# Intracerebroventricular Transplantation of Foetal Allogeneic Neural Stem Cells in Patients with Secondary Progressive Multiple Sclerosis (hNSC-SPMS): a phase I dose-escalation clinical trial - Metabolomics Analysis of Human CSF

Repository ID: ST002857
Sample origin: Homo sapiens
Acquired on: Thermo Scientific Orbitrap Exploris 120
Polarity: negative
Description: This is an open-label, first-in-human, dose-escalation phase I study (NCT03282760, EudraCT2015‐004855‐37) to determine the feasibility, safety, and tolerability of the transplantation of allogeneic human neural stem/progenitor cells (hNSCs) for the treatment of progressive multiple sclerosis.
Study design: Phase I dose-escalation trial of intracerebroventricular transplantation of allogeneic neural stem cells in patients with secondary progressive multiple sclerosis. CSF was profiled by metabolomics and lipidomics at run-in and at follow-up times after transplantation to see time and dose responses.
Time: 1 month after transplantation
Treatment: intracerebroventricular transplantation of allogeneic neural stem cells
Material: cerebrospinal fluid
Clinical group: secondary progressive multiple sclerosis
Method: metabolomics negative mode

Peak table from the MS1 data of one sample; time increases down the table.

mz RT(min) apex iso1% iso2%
669.1751 2.36 1.4e5 67 -
804.1607 2.36 1.2e5 - -
822.1170 2.36 1.1e5 - -
542.0859 2.36 8.6e4 - -
537.3837 2.36 8.5e4 - -
363.0706 2.36 7.9e4 - -
366.2685 2.37 9.4e5 - -
559.0387 2.37 6.1e5 36 46
806.1348 2.37 4.9e5 55 45
297.2436 2.37 2.5e5 - -
464.1135 2.37 1.0e5 - -
589.0858 2.37 7.6e4 - -
645.1303 2.37 4.7e5 57 79
586.0579 2.37 2.8e5 - -
445.1127 2.37 2.3e5 - -
493.0330 2.37 1.9e5 - -
451.2915 2.37 9.2e4 - -
749.1328 2.37 9.0e4 - -
635.0369 2.37 1.1e6 48 66
599.0603 2.37 9.8e5 - -
519.1036 2.37 6.2e5 - -
662.0559 2.37 5.0e5 - -
431.3016 2.37 4.0e5 - -
581.0497 2.37 1.0e5 - -
409.2726 2.38 1.3e6 - -
411.2697 2.38 4.4e5 - -
419.3016 2.38 2.9e5 - -
94.9808 2.38 1.8e5 - -
211.0464 2.39 1.4e6 - -
311.1687 2.39 1.3e6 - -
74.9908 2.39 1.3e6 - -
247.0440 2.39 1.1e6 - -
359.0475 2.39 1.1e6 - -
169.0344 2.39 8.9e5 - -
89.0244 2.39 8.0e5 - -
265.1480 2.39 7.4e5 - -
301.0234 2.39 6.8e5 - -
297.1531 2.39 6.3e5 - -
167.0199 2.39 6.0e5 - -
136.8632 2.39 5.2e5 - -
282.9952 2.39 4.4e5 - -
150.9888 2.39 3.1e5 - -
87.0088 2.39 3.0e5 - -
236.0962 2.39 2.6e5 - -
585.5285 2.39 2.3e5 - -
326.1877 2.39 2.0e5 - -
74.9900 2.39 1.8e5 - -
277.0513 2.39 1.7e5 - -
118.9183 2.39 1.6e5 - -
650.0888 2.39 1.6e5 - -
279.1635 2.39 1.5e5 - -
239.0776 2.39 7.8e5 - -
300.0258 2.39 6.6e5 - -
595.1017 2.39 5.6e5 60 31
408.2692 2.39 3.7e5 - -
520.1036 2.39 3.1e5 - -
534.3543 2.39 2.9e5 - -
143.9914 2.39 2.7e5 - -
525.0414 2.39 2.6e5 - -
648.1280 2.39 2.2e5 - -
342.1728 2.39 1.9e5 - -
127.8973 2.39 1.7e5 - -
677.4485 2.39 1.7e5 - -
469.2833 2.40 4.2e5 - -
285.2435 2.40 2.8e5 - -
393.1045 2.40 1.9e5 - -
481.3017 2.40 1.7e5 - -
241.0729 2.40 1.5e5 - -
171.1027 2.40 1.4e5 - -
135.0426 2.40 1.1e5 - -
407.2569 2.40 1.1e6 - -
228.9661 2.41 8.7e5 - -
523.1164 2.41 1.0e6 - -
445.0847 2.41 7.8e5 23 -
509.1007 2.41 6.9e5 - -
285.2072 2.41 3.5e5 - -
409.2634 2.41 9.2e4 - -
143.1078 2.41 1.1e5 - -
585.0989 2.42 1.3e6 54 -
581.1039 2.42 1.2e6 39 -
539.0933 2.42 9.7e5 54 -
662.0559 2.42 5.7e5 54 -
531.0466 2.42 5.1e5 - -
232.9246 2.42 4.7e5 - -
532.0464 2.42 3.2e5 - -
527.0209 2.42 3.2e5 - -
467.0541 2.42 3.2e5 - -
495.0490 2.42 3.1e5 - -
160.0377 2.42 1.5e5 - -
858.0937 2.42 1.3e5 - -
129.0557 2.42 1.1e5 - -
574.0913 2.42 4.7e5 - -
387.0608 2.42 4.1e5 - -
649.0887 2.42 3.0e5 - -
785.0539 2.42 2.9e5 - -
466.0898 2.42 2.8e5 - -
551.3624 2.42 2.3e5 - -
612.3863 2.42 1.1e5 - -
167.0397 2.43 5.5e5 - -
92.0254 2.43 3.6e5 - -
583.0289 2.43 3.1e5 - -
655.0682 2.43 2.8e5 - -
454.2738 2.43 2.0e5 - -
787.0511 2.43 1.7e5 - -
677.5495 2.43 1.5e5 - -
743.1936 2.43 1.3e6 73 34
505.0516 2.43 6.9e5 32 24
93.0013 2.43 4.0e5 - -
593.3732 2.43 3.3e5 - -
726.1783 2.43 2.3e5 72 -
147.9589 2.43 2.1e5 - -
661.0252 2.43 2.0e5 - -
293.1793 2.43 1.9e5 - -
469.2927 2.43 1.6e5 - -
317.0781 2.43 1.2e5 - -
205.1597 2.44 1.1e6 - -
125.9000 2.44 2.3e5 - -
779.5169 2.44 1.8e5 - -
573.0908 2.44 1.3e6 - -
92.0216 2.44 9.3e5 - -
298.0508 2.44 8.6e5 - -
379.0006 2.44 6.8e5 - -
745.1179 2.44 5.8e5 49 49
300.0258 2.44 5.6e5 - -
733.1747 2.44 4.1e5 51 -
733.0649 2.44 4.1e5 - -
751.1645 2.44 2.5e5 - -
226.0248 2.44 2.5e5 - -
549.2898 2.44 2.0e5 - -
773.2040 2.44 1.6e5 - -
445.3535 2.45 1.3e6 26 -
304.9642 2.45 9.9e5 - -
524.0802 2.45 7.6e5 - -
601.1111 2.45 6.6e5 - -
317.0723 2.45 6.5e5 - -
575.0872 2.45 5.4e5 - -
781.0955 2.45 3.2e5 72 -
243.0533 2.45 2.7e5 - -
611.3294 2.45 2.0e5 - -
537.1142 2.45 1.6e5 - -
614.3586 2.45 1.5e5 - -
673.0791 2.45 1.0e5 - -
353.2001 2.45 8.6e4 - -
523.0622 2.45 9.1e5 55 -
228.9661 2.45 7.4e5 - -
523.1166 2.45 7.4e5 - -
445.0846 2.45 6.8e5 - -
483.0407 2.45 5.8e5 - -
302.0051 2.45 5.6e5 - -
421.3090 2.45 5.0e5 35 41
136.8631 2.45 4.2e5 - -
433.0121 2.45 4.1e5 - -
597.0812 2.45 3.2e5 - -
586.0580 2.45 2.7e5 - -
282.9952 2.45 1.9e5 - -
128.0354 2.45 1.7e5 - -
953.1231 2.45 1.6e5 - -
521.1372 2.45 1.5e5 - -
426.1866 2.45 1.1e5 - -
503.0654 2.46 5.4e5 - -
303.0026 2.46 4.0e5 - -
734.0651 2.46 2.0e5 - -
146.0347 2.46 1.2e5 - -
431.3378 2.46 1.0e5 - -
407.2570 2.46 1.3e6 26 32
432.3048 2.46 5.1e5 - -
857.0926 2.46 3.4e5 54 79
103.0037 2.46 1.6e5 - -
576.0882 2.46 1.6e5 - -
167.8367 2.46 1.5e5 - -
248.5817 2.46 1.5e5 - -
821.1161 2.46 1.4e5 - -
731.0667 2.46 7.7e5 62 -
607.4434 2.46 6.0e5 31 -
281.1736 2.46 3.8e5 - -
673.5627 2.46 3.7e5 - -
101.0244 2.46 1.9e5 - -
598.0820 2.46 1.6e5 - -
454.2738 2.46 1.2e5 - -
201.9574 2.46 7.2e4 - -
299.2592 2.47 4.5e5 20 -
888.6244 2.47 2.3e5 64 -
156.9123 2.47 9.7e4 - -
495.3181 2.47 7.0e4 - -
266.1512 2.47 8.2e4 - -
317.0547 2.48 3.5e5 - -
115.0401 2.48 1.2e5 - -
481.3022 2.48 8.2e4 - -
94.9251 2.48 7.4e4 - -
659.0269 2.48 3.5e5 - -
316.0568 2.48 3.5e5 - -
523.1164 2.48 2.6e5 - -
785.0537 2.48 2.5e5 47 72
138.8601 2.48 9.4e4 - -
509.0102 2.48 8.8e4 - -
375.0246 2.49 3.7e5 - -
357.0682 2.49 2.5e5 - -
301.0411 2.49 2.2e5 - -
306.1967 2.49 1.7e5 - -
589.3361 2.49 1.7e5 - -
